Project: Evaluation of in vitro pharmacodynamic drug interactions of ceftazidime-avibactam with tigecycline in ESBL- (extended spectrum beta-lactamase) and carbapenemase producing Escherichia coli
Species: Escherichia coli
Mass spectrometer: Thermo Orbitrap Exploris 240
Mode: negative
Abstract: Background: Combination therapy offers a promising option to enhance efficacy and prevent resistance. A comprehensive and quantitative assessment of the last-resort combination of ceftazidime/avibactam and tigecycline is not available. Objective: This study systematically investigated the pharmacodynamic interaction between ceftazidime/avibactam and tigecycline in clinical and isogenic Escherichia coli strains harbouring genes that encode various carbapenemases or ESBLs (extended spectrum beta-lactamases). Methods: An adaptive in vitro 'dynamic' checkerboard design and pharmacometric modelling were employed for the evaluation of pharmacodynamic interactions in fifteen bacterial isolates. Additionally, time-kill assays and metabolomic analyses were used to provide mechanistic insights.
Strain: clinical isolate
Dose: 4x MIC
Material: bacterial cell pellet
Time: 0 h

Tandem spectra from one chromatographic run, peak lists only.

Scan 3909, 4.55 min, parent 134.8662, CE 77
m/e	height
134.866	1.000
99.926	0.032

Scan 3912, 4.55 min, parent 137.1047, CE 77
m/e	height
137.105	1.000
100.853	0.006

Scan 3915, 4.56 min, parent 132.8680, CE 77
m/e	height
132.936	0.025
132.868	1.000

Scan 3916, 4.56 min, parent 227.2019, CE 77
m/e	height
227.202	1.000
183.114	0.308

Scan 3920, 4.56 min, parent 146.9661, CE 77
m/e	height
61.988	1.000

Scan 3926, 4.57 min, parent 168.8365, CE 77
m/e	height
168.837	0.828
152.063	1.000
72.009	0.760

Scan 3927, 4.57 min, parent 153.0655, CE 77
m/e	height
139.662	0.748
121.997	0.825
109.727	0.805
89.336	0.857
67.036	1.000
56.933	0.828
51.303	0.806

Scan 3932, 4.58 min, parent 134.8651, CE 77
m/e	height
134.866	1.000
99.926	0.040
53.342	0.021

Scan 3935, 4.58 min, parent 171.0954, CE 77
m/e	height
171.099	0.459
154.069	1.000
73.012	0.468

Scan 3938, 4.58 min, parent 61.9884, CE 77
m/e	height
61.988	1.000
45.994	0.066

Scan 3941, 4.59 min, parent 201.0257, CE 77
m/e	height
157.036	0.071
147.082	0.044
77.924	0.049
59.014	1.000

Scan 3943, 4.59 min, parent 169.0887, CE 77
m/e	height
169.089	0.394
152.062	1.000
72.010	0.471
59.049	0.368

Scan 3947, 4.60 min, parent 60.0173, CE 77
m/e	height
60.017	1.000

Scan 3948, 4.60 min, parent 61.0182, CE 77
m/e	height
61.018	1.000

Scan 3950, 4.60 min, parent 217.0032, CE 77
m/e	height
217.006	0.089
203.787	0.085
174.992	0.404
67.003	0.083
59.014	1.000

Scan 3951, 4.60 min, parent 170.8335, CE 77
m/e	height
170.834	1.000
154.070	0.703
118.122	0.289
40.036	0.391

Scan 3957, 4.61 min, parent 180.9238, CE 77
m/e	height
180.925	0.246
129.956	0.169
112.923	0.277
83.025	1.000

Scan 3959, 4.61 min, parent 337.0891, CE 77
m/e	height
298.615	0.699
168.501	0.783
165.294	0.768
160.317	0.767
108.093	0.802
74.459	1.000
65.266	0.707
63.590	0.757

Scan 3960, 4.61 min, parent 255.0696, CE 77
m/e	height
139.047	0.091
61.988	1.000

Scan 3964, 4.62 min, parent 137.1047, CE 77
m/e	height
137.105	1.000
93.035	0.006
50.076	0.006
43.000	0.006

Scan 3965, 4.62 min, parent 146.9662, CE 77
m/e	height
61.988	1.000
45.994	0.049

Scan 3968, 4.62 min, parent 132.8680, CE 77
m/e	height
132.868	1.000
92.745	0.025
71.023	0.028
51.656	0.023
43.094	0.022

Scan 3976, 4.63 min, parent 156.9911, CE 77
m/e	height
146.245	0.083
133.602	0.086
128.625	0.100
125.535	0.093
91.157	0.100
59.014	1.000
50.189	0.110
47.143	0.083

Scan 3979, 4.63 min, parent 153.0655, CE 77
m/e	height
46.711	0.984
46.493	1.000

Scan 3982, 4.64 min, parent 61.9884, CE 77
m/e	height
61.988	1.000
45.994	0.062

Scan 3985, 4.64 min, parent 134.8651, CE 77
m/e	height
134.866	1.000
99.926	0.033
48.065	0.022

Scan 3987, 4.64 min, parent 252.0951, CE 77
m/e	height
170.092	1.000
153.065	0.396
149.849	0.107
72.009	0.162

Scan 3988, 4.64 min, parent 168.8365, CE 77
m/e	height
168.837	0.735
152.063	1.000
100.124	0.373
72.009	0.730
62.935	0.341
62.070	0.323

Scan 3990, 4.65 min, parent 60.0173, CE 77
m/e	height
60.017	1.000

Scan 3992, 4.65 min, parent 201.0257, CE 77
m/e	height
157.036	0.053
102.607	0.040
59.014	1.000

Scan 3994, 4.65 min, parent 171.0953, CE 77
m/e	height
154.069	1.000
94.753	0.432
69.559	0.398
42.411	0.392
40.470	0.357

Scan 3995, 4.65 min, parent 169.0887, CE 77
m/e	height
169.089	0.375
152.062	1.000
72.009	0.261

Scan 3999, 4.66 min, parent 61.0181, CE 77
m/e	height
61.018	1.000

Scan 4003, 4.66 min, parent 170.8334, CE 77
m/e	height
170.834	1.000
154.070	0.560
135.152	0.193
87.869	0.174

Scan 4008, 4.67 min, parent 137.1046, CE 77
m/e	height
137.105	1.000
90.096	0.008
49.943	0.006

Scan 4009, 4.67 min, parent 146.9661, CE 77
m/e	height
61.988	1.000
45.993	0.042

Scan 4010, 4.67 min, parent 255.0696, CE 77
m/e	height
180.443	0.065
150.776	0.069
115.498	0.069
98.986	0.067
75.176	0.061
61.989	1.000
57.681	0.070

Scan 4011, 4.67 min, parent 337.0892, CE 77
m/e	height
267.951	0.722
253.585	0.858
121.177	0.772
98.073	0.764
95.322	0.803
61.989	1.000

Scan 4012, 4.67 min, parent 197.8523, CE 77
m/e	height
190.223	0.137
186.944	0.136
76.015	0.132
61.989	1.000

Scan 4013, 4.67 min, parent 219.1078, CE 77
m/e	height
181.106	0.112
162.829	0.097
151.166	0.114
137.104	1.000
109.032	0.113
59.905	0.107

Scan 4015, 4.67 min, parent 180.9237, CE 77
m/e	height
135.136	0.337
98.826	0.322
92.983	0.326
83.025	1.000
82.843	0.304
68.836	0.339
50.779	0.257
49.518	0.244
47.147	0.310

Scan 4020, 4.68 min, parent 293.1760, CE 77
m/e	height
236.106	0.628
221.155	1.000
220.147	0.559
218.096	0.043
193.161	0.042
192.116	0.082
71.014	0.050

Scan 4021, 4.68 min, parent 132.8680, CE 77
m/e	height
132.868	1.000
95.667	0.027
89.846	0.026
51.375	0.023
47.386	0.022

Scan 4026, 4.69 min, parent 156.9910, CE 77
m/e	height
123.859	0.106
112.923	0.171
59.014	1.000

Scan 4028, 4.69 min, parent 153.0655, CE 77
m/e	height
109.076	1.000
102.925	0.848
83.324	0.727

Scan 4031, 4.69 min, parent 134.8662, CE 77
m/e	height
134.866	1.000
117.046	0.019
99.926	0.048

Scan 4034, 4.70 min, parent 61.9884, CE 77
m/e	height
61.988	1.000
45.994	0.059

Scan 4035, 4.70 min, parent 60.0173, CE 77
m/e	height
60.017	1.000

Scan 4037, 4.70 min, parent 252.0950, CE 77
m/e	height
170.092	1.000
153.066	0.391
150.047	0.133
72.009	0.114

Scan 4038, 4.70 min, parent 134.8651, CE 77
m/e	height
134.866	1.000
122.376	0.023
102.826	0.023
97.933	0.029
93.148	0.022
72.163	0.020
63.776	0.022
41.681	0.027

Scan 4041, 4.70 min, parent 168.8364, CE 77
m/e	height
168.838	0.745
152.062	1.000
72.009	0.784

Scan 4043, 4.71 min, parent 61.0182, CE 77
m/e	height
61.018	1.000

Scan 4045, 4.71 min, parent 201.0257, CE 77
m/e	height
201.026	0.066
157.036	0.087
59.014	1.000

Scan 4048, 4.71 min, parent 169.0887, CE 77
m/e	height
169.089	0.473
152.062	1.000
72.009	0.499

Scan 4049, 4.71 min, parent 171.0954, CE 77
m/e	height
171.096	0.648
154.069	1.000
73.013	0.347
50.985	0.271

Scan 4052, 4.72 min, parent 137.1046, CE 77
m/e	height
137.105	1.000
105.096	0.005
90.096	0.012
46.001	0.008

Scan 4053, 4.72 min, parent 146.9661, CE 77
m/e	height
61.988	1.000

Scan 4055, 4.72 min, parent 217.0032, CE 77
m/e	height
217.002	0.152
174.993	0.247
65.275	0.058
59.014	1.000
57.128	0.059

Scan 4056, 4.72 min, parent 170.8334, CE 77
m/e	height
170.833	1.000
154.069	0.856
114.126	0.391
97.942	0.432
69.879	0.372
65.055	0.351
41.040	0.315

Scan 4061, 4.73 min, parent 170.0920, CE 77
m/e	height
170.092	0.696
153.066	1.000
109.075	0.054
97.076	0.077
72.009	0.405

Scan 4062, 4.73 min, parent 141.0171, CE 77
m/e	height
59.014	1.000

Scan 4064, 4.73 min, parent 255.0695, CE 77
m/e	height
168.598	0.071
61.988	1.000

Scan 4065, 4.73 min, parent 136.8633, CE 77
m/e	height
136.863	1.000
90.096	0.077
46.002	0.058
